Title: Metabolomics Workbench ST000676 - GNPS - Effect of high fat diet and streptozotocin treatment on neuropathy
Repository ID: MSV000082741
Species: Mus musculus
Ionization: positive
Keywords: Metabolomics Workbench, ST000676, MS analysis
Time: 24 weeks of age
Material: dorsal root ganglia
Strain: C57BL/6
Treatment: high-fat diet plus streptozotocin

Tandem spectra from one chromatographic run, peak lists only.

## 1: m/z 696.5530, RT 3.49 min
high [> 33 %] | 413.268 / 696.547
mid [8–33 %] | 581.546
low [≤ 8 %] | 270.307 / 581.577

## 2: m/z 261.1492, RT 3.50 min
high [> 33 %] | 98.977 / 99.979 / 140.998 / 159.030
mid [8–33 %] | 244.120 / 201.056 / 163.111 / 159.008 / 160.037 / 141.041 / 159.995
low [≤ 8 %] | 139.999

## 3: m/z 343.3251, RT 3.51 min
high [> 33 %] | 302.148 / 284.295
mid [8–33 %] | 301.139 / 163.073 / 284.312 / 343.325 / 105.034
low [≤ 8 %] | 59.063 / 298.307 / 285.301 / 147.084 / 327.080 / 308.314 / 285.283 / 326.321 / 214.161 / 155.145 / 149.056

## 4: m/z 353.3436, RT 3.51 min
high [> 33 %] | 336.321 / 336.336 / 335.330 / 74.099 / 270.105
mid [8–33 %] | 75.101 / 97.099 / 127.087 / 336.276 / 149.095 / 335.292 / 293.070
low [≤ 8 %] | 59.065 / 321.292 / 293.004

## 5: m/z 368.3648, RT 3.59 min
high [> 33 %] | 368.368
mid [8–33 %] | 59.062 / 88.112
low [≤ 8 %] | 350.349 / 89.116 / 310.307 / 350.380 / 351.318 / 351.236 / 323.318 / 149.028 / 351.346 / 350.324 / 127.086 / 310.350 / 102.096 / 102.125 / 350.398

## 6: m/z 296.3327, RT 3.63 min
high [> 33 %] | 296.331 / 149.022
mid [8–33 %] | 279.159 / 205.084
low [≤ 8 %] | 121.028 / 97.100 / 83.085

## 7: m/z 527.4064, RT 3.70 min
high [> 33 %] | 527.404 / 518.890
low [≤ 8 %] | 384.235 / 133.087 / 89.060 / 177.112 / 459.275 / 392.743 / 503.322 / 221.137 / 341.343 / 385.356 / 517.228 / 199.124

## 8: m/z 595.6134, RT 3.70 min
high [> 33 %] | 298.310
mid [8–33 %] | 298.347 / 595.610
low [≤ 8 %] | 139.126 / 317.120

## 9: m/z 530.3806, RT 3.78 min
high [> 33 %] | 530.381
mid [8–33 %] | 140.140 / 74.097 / 346.259
low [≤ 8 %] | 473.923 / 495.417 / 58.068 / 513.444 / 489.240 / 132.146 / 457.294 / 295.244 / 513.375 / 474.408 / 361.303 / 474.433 / 141.152 / 139.117

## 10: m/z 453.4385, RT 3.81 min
high [> 33 %] | 453.444
mid [8–33 %] | 59.062 / 413.261 / 393.167
low [≤ 8 %] | 436.374 / 435.437 / 393.035 / 365.254 / 333.124 / 235.166 / 95.080 / 191.031 / 57.068 / 123.081 / 88.116 / 435.400 / 421.378 / 393.319

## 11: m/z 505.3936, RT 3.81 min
high [> 33 %] | 505.395 / 496.884
mid [8–33 %] | 133.085
low [≤ 8 %] | 362.227 / 265.166 / 89.059 / 488.358 / 177.113 / 221.138 / 487.409 / 503.316 / 497.389 / 459.282 / 341.343 / 429.373 / 115.087 / 370.735 / 149.025

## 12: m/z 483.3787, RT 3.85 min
high [> 33 %] | 483.377 / 474.861
mid [8–33 %] | 466.355 / 348.729
low [≤ 8 %] | 221.135 / 459.296 / 425.369 / 133.080 / 89.058 / 340.214 / 415.273 / 177.109 / 474.370 / 97.102 / 243.161 / 133.091 / 385.362 / 59.061

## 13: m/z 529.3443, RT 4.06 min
high [> 33 %] | 529.345
mid [8–33 %] | 417.220 / 473.286
low [≤ 8 %] | 211.050 / 361.154 / 284.330 / 267.115 / 285.337 / 305.091 / 494.393 / 139.128

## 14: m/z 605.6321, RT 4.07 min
high [> 33 %] | 284.332
mid [8–33 %] | 605.624 / 285.337 / 286.338 / 327.358
low [≤ 8 %] | 326.332 / 326.347

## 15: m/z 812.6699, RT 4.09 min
high [> 33 %] | 812.672 / 284.331
low [≤ 8 %] | 627.549 / 529.347

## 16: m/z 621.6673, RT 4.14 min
high [> 33 %] | 338.342 / 284.331
mid [8–33 %] | 621.667

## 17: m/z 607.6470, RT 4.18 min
high [> 33 %] | 284.331
mid [8–33 %] | 607.647 / 324.326
low [≤ 8 %] | 184.074 / 589.443 / 285.337

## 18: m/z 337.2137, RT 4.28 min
high [> 33 %] | 59.063 / 337.213
low [≤ 8 %] | 279.090 / 201.047

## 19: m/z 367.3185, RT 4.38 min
high [> 33 %] | 88.113 / 89.115
mid [8–33 %] | 349.329 / 322.308
low [≤ 8 %] | 297.335 / 325.327 / 111.063 / 280.104 / 349.357 / 339.340 / 149.025 / 110.057 / 331.325 / 301.148 / 58.068

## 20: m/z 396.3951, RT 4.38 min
high [> 33 %] | 396.391 / 338.344
mid [8–33 %] | 284.331 / 59.064 / 254.284 / 378.373 / 379.335 / 336.312
low [≤ 8 %] | 354.338 / 271.321 / 326.336 / 284.282 / 336.339 / 295.200 / 152.034 / 336.369 / 320.336 / 270.289

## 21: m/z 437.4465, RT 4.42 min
high [> 33 %] | 377.130 / 437.445 / 392.289
mid [8–33 %] | 261.041 / 420.323 / 88.112 / 149.022 / 150.024 / 217.056 / 377.292 / 419.420 / 324.329
low [≤ 8 %] | 235.055 / 279.152 / 350.338 / 377.262 / 362.366 / 279.051

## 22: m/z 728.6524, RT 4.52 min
high [> 33 %] | 391.286 / 338.376
mid [8–33 %] | 149.023 / 728.645 / 167.032 / 279.156
low [≤ 8 %] | 310.330 / 613.552 / 339.294 / 354.411 / 390.269 / 710.582

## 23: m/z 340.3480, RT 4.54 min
high [> 33 %] | 254.285 / 298.312
mid [8–33 %] | 280.301
low [≤ 8 %] | 323.325 / 284.296 / 305.313 / 70.067 / 270.312 / 296.293

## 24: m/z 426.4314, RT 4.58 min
high [> 33 %] | 426.430 / 296.331
mid [8–33 %] | 409.400
low [≤ 8 %] | 408.425 / 137.140 / 109.100 / 409.361 / 391.384 / 123.117 / 373.346 / 368.394 / 139.146 / 58.066 / 151.146 / 282.316 / 88.112

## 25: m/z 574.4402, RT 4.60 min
high [> 33 %] | 574.439
mid [8–33 %] | 102.128 / 473.319
low [≤ 8 %] | 361.193 / 417.256 / 279.160 / 149.023 / 101.108 / 60.083 / 205.086 / 305.130

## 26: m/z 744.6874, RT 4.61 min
high [> 33 %] | 271.319 / 270.316
mid [8–33 %] | 272.322
low [≤ 8 %] | 354.410

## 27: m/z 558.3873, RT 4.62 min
high [> 33 %] | 558.384 / 86.072
mid [8–33 %] | 523.465
low [≤ 8 %] | 462.986 / 86.100 / 444.981 / 411.331 / 86.095

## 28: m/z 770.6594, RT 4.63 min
high [> 33 %] | 770.655 / 298.347
mid [8–33 %] | 473.320 / 474.325 / 475.323
low [≤ 8 %] | 297.338 / 417.257 / 361.191 / 298.311 / 296.334 / 492.347 / 361.209 / 418.257 / 491.361 / 490.338 / 491.329

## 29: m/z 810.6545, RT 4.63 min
high [> 33 %] | 473.319 / 338.382
mid [8–33 %] | 417.262 / 361.191
low [≤ 8 %] | 338.341 / 385.283 / 775.573

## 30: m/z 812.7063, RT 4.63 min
high [> 33 %] | 340.393 / 812.699
mid [8–33 %] | 340.323 / 474.326
low [≤ 8 %] | 475.332 / 339.381 / 627.528 / 473.322 / 361.274 / 254.283 / 810.081 / 418.266 / 298.317 / 338.379 / 627.562 / 795.518 / 337.271

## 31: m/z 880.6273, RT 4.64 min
high [> 33 %] | 695.506 / 473.320
mid [8–33 %] | 490.344
low [≤ 8 %] | 417.257 / 361.192

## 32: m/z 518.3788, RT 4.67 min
high [> 33 %] | 518.378 / 473.320 / 361.194 / 417.256
low [≤ 8 %] | 381.300 / 305.128 / 159.063 / 441.328 / 417.284 / 249.065

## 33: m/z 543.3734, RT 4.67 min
high [> 33 %] | 543.378
mid [8–33 %] | 71.062 / 508.312 / 226.012
low [≤ 8 %] | 225.010 / 254.033 / 442.368 / 153.068 / 128.958 / 508.406

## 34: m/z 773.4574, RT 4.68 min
high [> 33 %] | 495.300 / 773.455
mid [8–33 %] | 301.142
low [≤ 8 %] | 495.344 / 462.369

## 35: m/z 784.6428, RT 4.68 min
high [> 33 %] | 473.319 / 784.642 / 417.257
mid [8–33 %] | 361.196
low [≤ 8 %] | 305.136

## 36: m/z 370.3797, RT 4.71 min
high [> 33 %] | 59.061 / 312.332
mid [8–33 %] | 282.315 / 353.344 / 352.352
low [≤ 8 %] | 298.309 / 352.404 / 102.129 / 268.301 / 109.103 / 310.310 / 284.323

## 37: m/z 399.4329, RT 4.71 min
high [> 33 %] | 88.113 / 399.433
mid [8–33 %] | 382.374 / 255.198 / 381.329 / 299.165
low [≤ 8 %] | 338.956 / 317.120 / 367.388 / 283.322 / 129.057 / 364.376 / 282.310 / 175.021 / 173.095 / 298.308 / 382.361 / 199.078

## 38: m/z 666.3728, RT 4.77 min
high [> 33 %] | 666.375 / 621.317
mid [8–33 %] | 551.510 / 388.351
low [≤ 8 %] | 301.147 / 565.226 / 664.237 / 649.546 / 388.317 / 371.321 / 326.374 / 284.320

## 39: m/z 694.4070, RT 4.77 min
high [> 33 %] | 579.537 / 694.410
low [≤ 8 %] | 74.097 / 415.264 / 341.420 / 415.288 / 413.280 / 407.262

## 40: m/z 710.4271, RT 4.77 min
high [> 33 %] | 710.424
low [≤ 8 %] | 88.111 / 89.118 / 650.219 / 431.187 / 88.118

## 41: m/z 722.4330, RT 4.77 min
high [> 33 %] | 722.430
mid [8–33 %] | 102.128 / 621.321
low [≤ 8 %] | 705.473 / 607.573 / 621.297 / 314.143 / 175.091 / 662.265 / 133.092 / 102.100 / 662.521 / 101.103

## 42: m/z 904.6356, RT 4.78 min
high [> 33 %] | 284.332 / 904.644
mid [8–33 %] | 887.649 / 606.555

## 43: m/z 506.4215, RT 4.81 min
high [> 33 %] | 506.428 / 88.113 / 489.320
mid [8–33 %] | 377.184
low [≤ 8 %] | 321.115 / 88.074 / 433.269 / 489.347 / 116.142 / 433.248 / 59.068

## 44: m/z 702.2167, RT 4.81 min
high [> 33 %] | 702.217 / 355.074 / 429.095
mid [8–33 %] | 371.102 / 281.053 / 223.059 / 445.117 / 341.025 / 184.075 / 266.995
low [≤ 8 %] | 445.129 / 297.082 / 667.206 / 641.890 / 284.327 / 407.291 / 312.342 / 312.313

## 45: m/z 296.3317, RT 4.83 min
high [> 33 %] | 149.023
mid [8–33 %] | 296.331 / 279.160 / 205.085
low [≤ 8 %] | 121.028

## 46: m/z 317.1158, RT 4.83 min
high [> 33 %] | 317.114
mid [8–33 %] | 256.963 / 300.261
low [≤ 8 %] | 302.211 / 121.095

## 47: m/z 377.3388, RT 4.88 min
high [> 33 %] | 377.339
mid [8–33 %] | 256.961
low [≤ 8 %] | 217.053 / 261.057 / 261.039 / 59.062 / 149.024 / 235.070 / 316.967 / 360.318 / 342.306 / 316.904 / 317.061 / 298.894 / 342.189 / 71.087 / 256.889 / 360.366

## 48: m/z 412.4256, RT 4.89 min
high [> 33 %] | 412.429
mid [8–33 %] | 354.369 / 395.391 / 324.319 / 284.288 / 59.062
low [≤ 8 %] | 394.398 / 301.138 / 338.368 / 323.322 / 338.385 / 284.302 / 264.265 / 296.332 / 371.165 / 88.115 / 352.347 / 301.153

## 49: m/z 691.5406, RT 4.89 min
high [> 33 %] | 413.266 / 691.544
mid [8–33 %] | 301.142 / 184.074

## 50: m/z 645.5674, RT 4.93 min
high [> 33 %] | 645.571
mid [8–33 %] | 628.423 / 585.295
low [≤ 8 %] | 88.110 / 585.331 / 367.374 / 628.484 / 459.273 / 558.459 / 627.421 / 460.300 / 367.422 / 558.501 / 554.466 / 106.074 / 366.376 / 366.416 / 508.370

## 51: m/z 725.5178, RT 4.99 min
high [> 33 %] | 335.126 / 413.264
mid [8–33 %] | 627.538 / 335.331 / 412.458 / 184.072 / 101.105 / 413.285 / 627.504 / 447.369
low [≤ 8 %] | 493.391 / 387.244

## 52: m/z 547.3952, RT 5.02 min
high [> 33 %] | 487.339 / 547.397
mid [8–33 %] | 431.271 / 375.206
low [≤ 8 %] | 530.385 / 319.144 / 59.063 / 376.218 / 269.106 / 268.292 / 157.139 / 545.656 / 488.378

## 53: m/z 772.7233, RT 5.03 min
high [> 33 %] | 382.439
mid [8–33 %] | 772.723

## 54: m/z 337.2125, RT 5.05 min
high [> 33 %] | 59.062 / 337.212
mid [8–33 %] | 319.333
low [≤ 8 %] | 279.097 / 267.275 / 57.071 / 81.072 / 71.085 / 85.101 / 109.100 / 83.086 / 137.130 / 111.120 / 95.082

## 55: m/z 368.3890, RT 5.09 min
high [> 33 %] | 282.319 / 323.333
mid [8–33 %] | 88.113 / 296.333 / 256.268 / 308.328 / 324.337 / 89.116 / 199.967 / 90.120 / 327.349 / 284.292
low [≤ 8 %] | 298.309 / 326.339 / 312.349 / 350.342 / 333.262 / 109.101

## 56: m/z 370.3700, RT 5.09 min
high [> 33 %] | 370.372
mid [8–33 %] | 353.346 / 352.396 / 352.357
low [≤ 8 %] | 296.304 / 352.385 / 268.301 / 284.320 / 266.285 / 325.330 / 282.316 / 300.284 / 59.051 / 300.273 / 353.156 / 59.063 / 312.317 / 227.130

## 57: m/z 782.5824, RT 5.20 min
high [> 33 %] | 608.466 / 540.534 / 702.596 / 522.527
mid [8–33 %] | 184.072 / 700.488 / 413.269 / 723.491 / 764.528 / 599.504 / 590.459 / 697.553 / 641.530 / 724.542
low [≤ 8 %] | 665.483 / 638.465 / 146.983 / 599.532

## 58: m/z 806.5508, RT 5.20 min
high [> 33 %] | 806.558 / 708.578
mid [8–33 %] | 726.587 / 546.529
low [≤ 8 %] | 184.070 / 262.251 / 528.521 / 665.509 / 416.285 / 207.996 / 603.536 / 661.465 / 621.541 / 621.492 / 564.561 / 788.534 / 414.268 / 665.489

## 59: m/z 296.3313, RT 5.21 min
high [> 33 %] | 149.023
mid [8–33 %] | 296.333 / 205.087 / 279.162
low [≤ 8 %] | 121.027

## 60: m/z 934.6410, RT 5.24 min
high [> 33 %] | 934.647
mid [8–33 %] | 749.426 / 693.365 / 527.303
low [≤ 8 %] | 637.299 / 731.424 / 805.492 / 581.236 / 471.238 / 415.177 / 675.361 / 583.370 / 563.234 / 619.297 / 639.422 / 861.556 / 843.567 / 899.612

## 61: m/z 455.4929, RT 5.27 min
high [> 33 %] | 368.388 / 414.271 / 455.497 / 88.112
mid [8–33 %] | 284.297 / 413.261 / 438.410
low [≤ 8 %] | 175.016 / 437.411 / 437.422 / 367.346 / 59.067 / 312.355 / 397.260

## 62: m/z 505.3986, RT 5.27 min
high [> 33 %] | 505.399
mid [8–33 %] | 59.063 / 487.396
low [≤ 8 %] | 488.374 / 417.229 / 376.230 / 488.332 / 115.089 / 183.111 / 447.429

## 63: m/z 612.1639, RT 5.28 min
high [> 33 %] | 612.168 / 355.069 / 281.049 / 297.083
mid [8–33 %] | 595.137 / 223.061 / 207.037 / 371.107 / 373.079
low [≤ 8 %] | 487.060 / 299.062 / 595.159 / 267.001 / 312.352 / 267.029 / 225.042 / 312.373

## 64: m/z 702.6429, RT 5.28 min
high [> 33 %] | 312.364 / 184.073
mid [8–33 %] | 185.076
low [≤ 8 %] | 684.555

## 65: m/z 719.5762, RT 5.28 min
high [> 33 %] | 719.574
mid [8–33 %] | 184.072
low [≤ 8 %] | 312.361 / 497.292 / 604.555 / 701.536 / 441.287 / 340.291 / 368.398 / 283.290 / 282.287 / 441.308 / 368.381 / 124.998 / 185.075

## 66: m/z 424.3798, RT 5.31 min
high [> 33 %] | 282.314 / 366.373
mid [8–33 %] | 407.386 / 406.425 / 364.404 / 312.322 / 298.313 / 389.380 / 239.156 / 141.123 / 382.362
low [≤ 8 %] | 254.290 / 280.305 / 254.276 / 59.063 / 407.331 / 165.125 / 364.386

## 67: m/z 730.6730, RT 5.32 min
high [> 33 %] | 340.394
mid [8–33 %] | 312.366 / 730.680 / 391.287
low [≤ 8 %] | 340.357

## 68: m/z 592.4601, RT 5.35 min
high [> 33 %] | 313.365 / 312.362 / 314.369
mid [8–33 %] | 592.463
low [≤ 8 %] | 322.170 / 304.157 / 278.180 / 279.108

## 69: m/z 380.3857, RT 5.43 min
high [> 33 %] | 380.390 / 102.127
mid [8–33 %] | 298.316
low [≤ 8 %] | 60.083 / 100.075 / 279.166 / 149.022 / 362.369

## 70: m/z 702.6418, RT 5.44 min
high [> 33 %] | 312.363
mid [8–33 %] | 702.637 / 184.072

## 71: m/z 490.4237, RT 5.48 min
high [> 33 %] | 165.089 / 490.421 / 473.313 / 429.371
mid [8–33 %] | 361.194 / 100.111 / 305.132 / 473.329 / 429.396 / 417.269 / 455.413 / 175.103
low [≤ 8 %] | 417.250 / 193.080 / 282.311 / 361.177 / 59.067 / 83.090

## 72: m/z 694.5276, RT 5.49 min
high [> 33 %] | 694.530 / 579.540
mid [8–33 %] | 368.355 / 369.355
low [≤ 8 %] | 312.366 / 304.302 / 355.377 / 677.436 / 282.311 / 407.250 / 382.392 / 414.255 / 354.366 / 340.393

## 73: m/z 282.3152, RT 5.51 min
high [> 33 %] | 282.315
mid [8–33 %] | 151.026 / 150.027 / 152.030
low [≤ 8 %] | 149.024 / 180.977 / 207.091 / 206.090 / 123.029 / 265.220 / 88.120 / 58.068 / 219.078 / 69.069 / 122.027 / 199.142 / 84.082 / 151.052

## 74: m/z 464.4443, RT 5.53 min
high [> 33 %] | 447.348 / 464.450
mid [8–33 %] | 149.023 / 429.375 / 289.183 / 447.422 / 74.098 / 141.166 / 264.269 / 165.092
low [≤ 8 %] | 71.088 / 429.404 / 282.286 / 99.119 / 307.184 / 111.090 / 339.348 / 167.031
